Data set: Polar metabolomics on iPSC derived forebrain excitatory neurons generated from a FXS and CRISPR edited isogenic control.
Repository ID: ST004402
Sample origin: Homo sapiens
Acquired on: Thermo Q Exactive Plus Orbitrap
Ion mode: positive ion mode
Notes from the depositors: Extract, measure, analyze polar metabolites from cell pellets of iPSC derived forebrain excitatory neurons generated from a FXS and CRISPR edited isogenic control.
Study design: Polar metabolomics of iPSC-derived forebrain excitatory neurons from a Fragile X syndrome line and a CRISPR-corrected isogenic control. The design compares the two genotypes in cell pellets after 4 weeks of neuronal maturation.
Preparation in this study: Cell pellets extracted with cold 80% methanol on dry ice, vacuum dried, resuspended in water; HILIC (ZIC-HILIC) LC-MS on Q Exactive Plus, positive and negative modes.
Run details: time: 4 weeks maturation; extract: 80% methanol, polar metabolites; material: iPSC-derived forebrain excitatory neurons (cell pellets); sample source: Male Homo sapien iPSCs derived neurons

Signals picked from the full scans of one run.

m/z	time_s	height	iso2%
192.138	359	9.0e4	-
164.092	359	8.8e4	-
168.102	359	4.3e4	-
141.066	360	1.5e5	-
204.066	360	1.1e5	-
195.088	360	8.6e4	-
105.074	360	8.5e4	-
160.076	360	7.1e4	-
126.055	360	6.8e4	-
211.069	360	6.8e4	-
215.175	360	5.9e4	-
108.081	360	4.8e4	-
144.081	362	4.7e5	-
190.107	362	3.6e5	-
144.066	362	2.4e5	-
189.087	362	1.6e5	-
130.050	362	1.4e5	-
206.094	362	1.1e5	-
180.102	362	8.8e4	-
143.073	362	8.7e4	-
156.981	362	4.8e4	-
215.158	362	3.4e4	-
166.107	363	2.6e5	-
227.079	363	1.7e5	-
494.157	363	1.6e5	-
212.105	363	1.1e5	-
220.133	363	1.1e5	-
205.107	363	1.0e5	-
170.129	363	8.2e4	-
84.045	363	6.4e4	-
98.097	363	6.2e4	-
179.154	363	5.6e4	-
167.154	363	4.3e4	-
174.055	363	4.2e4	-
460.148	363	3.4e4	-
249.061	365	2.8e5	-
155.054	365	6.7e4	-
171.145	365	3.5e4	-
201.087	366	1.7e5	-
137.082	366	1.6e5	-
